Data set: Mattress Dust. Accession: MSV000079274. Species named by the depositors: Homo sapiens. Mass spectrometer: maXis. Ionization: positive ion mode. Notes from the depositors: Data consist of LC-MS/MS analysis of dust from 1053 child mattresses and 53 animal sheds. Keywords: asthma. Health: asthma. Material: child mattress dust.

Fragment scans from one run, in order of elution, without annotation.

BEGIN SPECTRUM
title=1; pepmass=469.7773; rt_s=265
mass, height
102.066, 252
111.043, 161
133.084, 1000
134.086, 320
144.076, 808
155.095, 205
166.090, 374
174.074, 342
177.112, 899
178.116, 240
189.042, 173
196.084, 196
218.099, 339
221.138, 447
233.068, 652
251.078, 248
262.122, 249
271.127, 166
277.094, 300
293.137, 167
303.111, 170
321.121, 158
375.205, 211
409.177, 304
435.219, 256
447.232, 496
END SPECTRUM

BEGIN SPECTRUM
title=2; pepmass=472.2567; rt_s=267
mass, height
133.086, 123
144.078, 50
177.110, 40
196.083, 36
221.134, 25
233.067, 39
469.247, 93
469.745, 41
470.251, 27
472.256, 1000
END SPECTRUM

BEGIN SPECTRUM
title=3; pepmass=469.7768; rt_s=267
mass, height
133.085, 492
144.075, 828
177.113, 1000
188.103, 548
196.085, 591
233.067, 823
240.109, 492
242.099, 483
262.125, 918
321.117, 552
331.184, 453
447.237, 677
END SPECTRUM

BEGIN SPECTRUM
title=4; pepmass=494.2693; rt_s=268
mass, height
133.085, 49
144.075, 43
166.087, 17
177.113, 30
188.102, 8
195.062, 8
221.136, 14
233.069, 11
240.112, 9
262.123, 9
277.097, 13
376.201, 8
393.206, 8
469.747, 11
491.262, 75
491.764, 52
492.259, 23
492.762, 14
494.269, 1000
END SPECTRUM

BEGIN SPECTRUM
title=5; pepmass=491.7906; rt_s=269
mass, height
133.085, 1000
144.076, 483
146.095, 90
166.089, 222
174.072, 93
177.112, 546
178.114, 105
188.101, 98
189.042, 126
196.083, 86
218.100, 91
221.138, 155
233.069, 258
240.112, 98
249.113, 85
251.076, 115
262.126, 120
284.135, 83
321.125, 105
391.193, 97
469.251, 235
469.748, 96
470.255, 84
479.234, 84
END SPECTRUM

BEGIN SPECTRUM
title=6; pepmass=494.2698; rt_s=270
mass, height
133.086, 36
134.090, 26
144.074, 24
166.088, 26
177.111, 54
233.064, 18
277.098, 23
305.159, 17
321.120, 15
491.262, 57
491.762, 58
492.261, 27
494.269, 1000
END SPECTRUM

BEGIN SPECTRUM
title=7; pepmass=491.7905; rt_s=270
mass, height
133.086, 846
144.073, 590
145.016, 384
166.088, 625
177.110, 1000
188.097, 455
196.084, 430
321.125, 407
END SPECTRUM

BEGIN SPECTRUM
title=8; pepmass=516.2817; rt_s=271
mass, height
133.085, 34
144.075, 43
166.088, 15
177.111, 36
188.102, 10
221.136, 13
251.075, 7
262.124, 8
265.158, 8
277.091, 7
284.137, 9
287.150, 8
321.121, 8
391.184, 9
435.214, 8
491.262, 6
513.276, 41
513.774, 65
514.274, 16
514.777, 14
516.283, 1000
END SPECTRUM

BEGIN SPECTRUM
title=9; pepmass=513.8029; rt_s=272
mass, height
102.066, 164
111.041, 107
117.093, 133
133.085, 1000
134.089, 173
144.076, 749
166.088, 323
174.071, 111
177.111, 648
178.115, 108
188.100, 197
189.043, 164
196.083, 105
210.115, 108
221.137, 300
233.069, 170
240.108, 96
259.114, 95
262.123, 126
277.095, 205
287.141, 97
331.172, 112
391.185, 102
435.210, 102
469.248, 122
491.257, 140
END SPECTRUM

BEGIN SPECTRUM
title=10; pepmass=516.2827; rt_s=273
mass, height
111.042, 18
122.067, 20
133.085, 62
144.076, 51
166.089, 26
177.112, 31
188.102, 16
199.094, 15
221.138, 22
233.071, 17
240.112, 21
277.097, 23
347.160, 16
513.273, 70
513.777, 73
514.271, 29
516.283, 1000
END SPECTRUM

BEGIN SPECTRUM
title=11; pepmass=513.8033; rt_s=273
mass, height
133.085, 812
144.075, 618
155.098, 505
166.088, 577
177.109, 1000
233.071, 344
321.117, 305
331.171, 261
END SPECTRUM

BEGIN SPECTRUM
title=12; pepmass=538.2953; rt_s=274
mass, height
111.043, 7
133.084, 40
144.075, 40
166.089, 29
177.110, 48
178.119, 6
188.103, 15
199.092, 6
210.113, 12
221.136, 6
232.127, 7
240.113, 7
265.164, 5
277.095, 8
284.134, 6
287.145, 9
350.180, 8
391.194, 7
479.242, 6
513.777, 10
535.286, 36
535.785, 45
536.290, 13
536.775, 7
538.295, 1000
END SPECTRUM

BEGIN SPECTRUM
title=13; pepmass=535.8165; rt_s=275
mass, height
133.085, 1000
144.076, 491
146.094, 156
155.099, 138
166.089, 905
177.110, 801
188.101, 276
199.093, 137
199.117, 114
210.112, 364
221.138, 225
233.068, 208
240.109, 156
262.123, 244
265.164, 114
278.099, 126
287.145, 115
293.144, 107
309.180, 112
375.197, 114
435.226, 113
513.266, 235
523.259, 108
END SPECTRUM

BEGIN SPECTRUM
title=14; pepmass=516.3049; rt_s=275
mass, height
102.067, 356
124.079, 224
133.084, 1000
144.074, 406
146.090, 206
166.089, 224
177.111, 442
268.166, 194
277.088, 287
513.275, 196
513.772, 269
514.274, 224
END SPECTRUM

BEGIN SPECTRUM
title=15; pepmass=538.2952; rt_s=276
mass, height
133.084, 43
134.087, 15
144.075, 50
166.088, 33
177.112, 49
178.116, 21
188.101, 28
221.136, 19
513.768, 14
535.288, 40
535.789, 52
536.287, 39
536.784, 14
538.294, 1000
END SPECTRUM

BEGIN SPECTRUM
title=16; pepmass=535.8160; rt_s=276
mass, height
133.085, 1000
144.075, 995
166.088, 415
177.111, 901
189.042, 216
221.140, 292
262.125, 202
277.091, 213
287.149, 189
435.225, 218
END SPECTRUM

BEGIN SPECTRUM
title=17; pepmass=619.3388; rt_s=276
mass, height
305.163, 66
437.236, 90
481.261, 63
525.274, 72
616.334, 92
616.836, 120
617.332, 74
619.338, 1000
END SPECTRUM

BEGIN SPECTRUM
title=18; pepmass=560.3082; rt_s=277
mass, height
111.039, 6
122.061, 6
133.085, 50
144.075, 43
166.085, 18
177.111, 38
178.117, 11
188.100, 10
218.101, 6
221.138, 10
271.129, 6
277.093, 6
309.182, 6
393.192, 9
463.250, 7
523.264, 6
551.299, 6
557.297, 39
557.801, 43
558.301, 14
558.807, 11
560.309, 1000
END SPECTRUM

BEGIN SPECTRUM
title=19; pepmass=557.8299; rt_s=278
mass, height
133.084, 1000
134.089, 158
144.076, 626
155.095, 102
166.088, 481
175.094, 125
177.111, 899
178.115, 214
188.099, 353
189.103, 95
218.101, 147
221.136, 299
222.143, 99
232.125, 122
240.110, 123
262.123, 100
277.099, 172
309.189, 109
365.151, 125
463.255, 113
523.271, 91
535.791, 172
END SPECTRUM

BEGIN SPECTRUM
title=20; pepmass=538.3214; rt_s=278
mass, height
102.066, 376
124.078, 187
133.084, 1000
144.074, 179
146.093, 158
177.111, 333
535.275, 253
535.790, 152
END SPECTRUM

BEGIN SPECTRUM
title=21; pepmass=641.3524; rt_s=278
mass, height
144.073, 70
177.114, 36
437.233, 35
438.235, 33
481.261, 56
525.288, 32
569.307, 26
581.308, 26
613.337, 48
638.342, 122
638.846, 68
639.337, 48
641.352, 1000
END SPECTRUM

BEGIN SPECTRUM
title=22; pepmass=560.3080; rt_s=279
mass, height
133.086, 43
144.075, 67
166.087, 35
177.111, 64
221.138, 15
523.289, 20
557.298, 26
557.797, 42
558.310, 21
560.308, 1000
END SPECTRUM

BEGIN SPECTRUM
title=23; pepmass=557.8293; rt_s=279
mass, height
102.066, 300
133.085, 1000
144.076, 494
155.101, 361
166.087, 456
177.111, 926
188.101, 501
221.137, 585
261.137, 265
END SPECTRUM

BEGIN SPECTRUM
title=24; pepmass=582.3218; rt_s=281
mass, height
133.083, 48
144.077, 72
166.089, 37
177.111, 45
188.105, 20
196.086, 13
265.172, 8
375.197, 9
391.183, 10
393.207, 8
557.305, 11
567.304, 9
579.317, 31
579.812, 46
580.309, 30
580.818, 22
582.322, 1000
END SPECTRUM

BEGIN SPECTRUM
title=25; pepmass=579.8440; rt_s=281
mass, height
133.084, 1000
144.075, 717
166.088, 420
177.111, 762
178.114, 159
188.102, 277
210.113, 140
221.138, 247
232.125, 115
240.109, 178
375.199, 117
393.196, 111
557.300, 169
END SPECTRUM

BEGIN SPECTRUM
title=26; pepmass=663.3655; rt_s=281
mass, height
133.085, 142
144.079, 51
177.112, 53
437.231, 64
525.290, 66
537.262, 75
581.303, 49
613.338, 51
660.352, 81
660.852, 66
663.366, 1000
END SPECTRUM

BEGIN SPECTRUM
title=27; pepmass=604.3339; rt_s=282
mass, height
133.086, 44
134.088, 6
144.076, 33
166.089, 31
177.112, 40
188.102, 23
210.111, 7
218.102, 6
221.139, 9
222.137, 8
375.195, 6
419.221, 8
567.301, 7
569.318, 6
601.325, 35
601.828, 32
602.328, 29
604.335, 1000
END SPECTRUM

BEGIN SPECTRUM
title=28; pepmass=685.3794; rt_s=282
mass, height
133.086, 66
144.074, 24
166.088, 27
177.112, 25
393.207, 31
405.215, 24
437.235, 33
481.260, 18
525.288, 37
526.292, 15
569.313, 39
570.316, 33
613.341, 26
625.333, 15
657.365, 21
669.369, 23
682.366, 88
682.872, 74
683.373, 53
685.379, 1000
END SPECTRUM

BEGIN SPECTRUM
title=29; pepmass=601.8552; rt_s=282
mass, height
102.065, 95
122.061, 111
133.085, 1000
135.104, 105
144.075, 773
166.088, 602
175.095, 120
177.111, 564
188.104, 248
199.092, 96
210.112, 130
221.137, 405
232.129, 152
233.065, 98
265.160, 162
349.187, 95
419.222, 138
567.306, 106
569.309, 141
END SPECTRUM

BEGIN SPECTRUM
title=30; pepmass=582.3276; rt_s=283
mass, height
102.065, 124
124.080, 139
133.085, 528
134.086, 36
146.094, 98
155.097, 93
177.110, 142
221.134, 41
579.312, 59
579.819, 73
580.303, 51
582.320, 1000
END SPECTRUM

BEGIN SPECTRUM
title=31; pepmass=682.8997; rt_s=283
mass, height
131.069, 363
133.084, 480
144.078, 265
177.112, 780
221.137, 398
265.166, 356
349.183, 372
393.209, 335
437.233, 548
481.260, 581
493.264, 248
525.286, 1000
569.315, 510
581.304, 396
625.345, 274
657.366, 368
669.365, 548
END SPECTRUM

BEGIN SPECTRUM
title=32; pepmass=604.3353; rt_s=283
mass, height
133.085, 37
144.076, 50
166.087, 21
177.111, 62
188.102, 13
210.120, 12
221.141, 22
233.072, 15
265.162, 15
331.174, 20
375.193, 14
523.274, 15
601.328, 32
601.825, 39
602.326, 15
602.830, 13
604.334, 1000
END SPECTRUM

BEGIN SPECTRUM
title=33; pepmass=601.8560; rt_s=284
mass, height
102.066, 182
124.078, 118
133.085, 626
134.089, 173
144.076, 729
146.088, 113
155.096, 127
166.086, 287
177.109, 1000
188.102, 186
210.112, 163
221.137, 279
567.301, 127
END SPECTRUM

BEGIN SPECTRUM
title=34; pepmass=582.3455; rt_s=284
mass, height
133.085, 770
144.074, 248
146.090, 339
155.095, 281
166.087, 251
177.111, 1000
END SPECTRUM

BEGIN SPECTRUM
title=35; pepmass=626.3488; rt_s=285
mass, height
122.060, 8
133.085, 66
134.088, 7
144.076, 30
166.089, 35
177.110, 49
178.114, 7
188.102, 13
221.139, 15
232.127, 7
254.140, 8
265.166, 6
331.171, 6
375.192, 9
391.190, 5
419.223, 8
497.231, 7
623.342, 25
623.842, 16
624.344, 20
624.836, 8
626.349, 1000
END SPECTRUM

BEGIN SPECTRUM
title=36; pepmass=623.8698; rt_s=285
mass, height
117.088, 99
133.085, 1000
144.075, 825
155.098, 85
166.089, 565
177.110, 490
178.115, 103
188.101, 354
199.092, 138
201.105, 93
210.114, 108
218.097, 72
221.136, 288
232.132, 112
243.119, 106
287.147, 109
309.190, 93
331.172, 129
375.205, 76
463.250, 80
525.277, 74
595.318, 74
613.330, 96
END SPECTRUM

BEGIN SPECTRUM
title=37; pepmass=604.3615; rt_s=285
mass, height
102.067, 532
124.079, 394
133.085, 942
134.088, 194
146.096, 601
155.097, 329
166.088, 288
177.112, 1000
188.103, 307
601.331, 259
602.332, 267
END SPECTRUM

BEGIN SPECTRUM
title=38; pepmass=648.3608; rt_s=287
mass, height
133.085, 46
144.075, 49
166.089, 55
177.111, 37
178.114, 10
188.101, 20
210.113, 6
221.137, 13
259.114, 6
265.163, 9
287.150, 10
523.270, 7
613.339, 7
623.346, 7
645.358, 18
645.855, 26
646.350, 22
646.859, 10
648.362, 1000
END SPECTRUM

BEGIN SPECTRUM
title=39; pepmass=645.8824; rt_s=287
mass, height
102.066, 85
133.084, 739
134.088, 94
144.076, 1000
155.096, 112
166.088, 488
177.111, 834
178.114, 92
188.101, 286
199.122, 85
210.113, 133
221.135, 229
222.143, 63
265.161, 110
309.191, 68
481.267, 76
525.280, 89
567.296, 73
569.322, 68
613.344, 85
END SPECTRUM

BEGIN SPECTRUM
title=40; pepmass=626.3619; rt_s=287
mass, height
102.066, 247
111.073, 188
124.079, 360
131.071, 190
133.085, 1000
144.076, 452
146.092, 186
155.096, 468
166.089, 199
168.101, 129
177.111, 873
178.110, 121
188.102, 244
221.137, 229
623.339, 122
623.839, 199
624.352, 155
END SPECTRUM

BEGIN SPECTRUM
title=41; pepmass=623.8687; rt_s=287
mass, height
102.066, 168
124.080, 181
131.071, 104
133.085, 1000
134.089, 126
144.077, 168
146.093, 156
155.099, 161
166.087, 189
175.096, 134
177.111, 516
188.103, 218
210.117, 165
221.135, 145
END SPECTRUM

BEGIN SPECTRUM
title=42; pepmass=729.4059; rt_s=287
mass, height
131.072, 40
133.084, 238
145.082, 91
166.089, 65
177.111, 172
221.136, 48
449.243, 40
525.284, 41
569.306, 66
613.345, 62
614.345, 41
658.383, 40
726.400, 78
726.892, 93
727.388, 43
729.405, 1000
END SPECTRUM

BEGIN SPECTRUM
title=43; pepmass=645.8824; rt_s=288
mass, height
102.069, 136
133.084, 1000
134.088, 160
144.075, 745
146.090, 104
155.098, 134
166.087, 743
168.105, 136
177.111, 936
178.118, 148
188.103, 460
210.112, 138
221.136, 303
232.124, 103
265.164, 113
331.179, 165
347.161, 88
393.219, 97
525.292, 101
567.290, 102
END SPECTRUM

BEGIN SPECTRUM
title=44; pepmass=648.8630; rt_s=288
mass, height
102.069, 53
124.078, 73
133.085, 191
134.089, 38
144.076, 94
146.095, 24
155.097, 44
166.087, 61
177.111, 192
178.110, 31
188.101, 50
210.112, 32
221.139, 39
645.351, 38
645.858, 35
648.862, 1000
END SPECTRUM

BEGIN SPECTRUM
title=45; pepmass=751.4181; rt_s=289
mass, height
102.069, 47
133.085, 125
134.089, 36
144.075, 59
177.112, 108
305.158, 38
393.208, 50
437.239, 37
481.269, 58
525.285, 70
537.294, 40
613.340, 47
657.367, 46
670.384, 51
748.413, 115
748.905, 75
749.413, 59
751.420, 1000
END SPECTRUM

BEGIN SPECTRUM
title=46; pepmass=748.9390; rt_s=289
mass, height
101.057, 260
131.071, 234
133.084, 1000
144.076, 222
166.087, 220
177.113, 712
221.138, 227
305.155, 231
349.187, 290
525.291, 204
569.306, 519
613.344, 313
657.368, 225
701.391, 267
END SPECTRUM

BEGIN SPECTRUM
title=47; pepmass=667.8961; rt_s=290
mass, height
102.067, 99
117.088, 174
133.086, 893
144.076, 1000
159.098, 89
166.089, 618
177.111, 915
178.112, 105
188.101, 350
210.113, 264
221.137, 282
232.127, 156
254.142, 91
265.164, 185
309.191, 161
331.164, 99
375.196, 86
613.337, 139
END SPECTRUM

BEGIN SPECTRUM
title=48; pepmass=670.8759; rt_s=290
mass, height
133.085, 84
144.076, 55
166.088, 34
168.104, 13
177.113, 52
188.100, 35
221.138, 24
287.145, 27
375.199, 17
567.287, 14
613.347, 13
639.360, 13
667.361, 21
667.863, 23
668.360, 23
670.875, 1000
END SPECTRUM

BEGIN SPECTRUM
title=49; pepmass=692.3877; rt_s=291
mass, height
133.085, 60
134.088, 11
144.076, 44
166.089, 27
177.110, 47
178.117, 10
188.102, 41
210.115, 33
221.136, 24
265.164, 13
287.139, 9
349.175, 9
375.196, 8
419.226, 14
479.245, 10
525.287, 10
655.352, 12
657.377, 13
683.393, 8
689.379, 17
689.885, 23
690.382, 13
690.874, 12
692.388, 1000
END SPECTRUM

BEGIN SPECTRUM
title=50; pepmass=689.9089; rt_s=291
mass, height
122.064, 173
133.086, 899
144.076, 777
146.091, 119
155.097, 153
166.089, 719
175.095, 158
177.111, 1000
188.102, 375
210.119, 109
221.138, 334
232.126, 128
243.116, 121
254.147, 107
287.144, 195
309.190, 98
331.174, 99
349.177, 97
481.259, 126
523.276, 113
525.288, 97
END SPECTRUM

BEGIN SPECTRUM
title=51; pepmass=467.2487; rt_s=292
mass, height
124.077, 205
130.044, 164
133.086, 659
139.047, 287
144.076, 542
145.015, 227
146.093, 188
166.090, 216
174.072, 356
177.111, 540
189.040, 232
196.086, 158
207.051, 186
218.099, 171
221.137, 209
233.069, 391
240.113, 275
251.077, 200
262.125, 265
277.096, 292
321.118, 197
467.251, 1000
END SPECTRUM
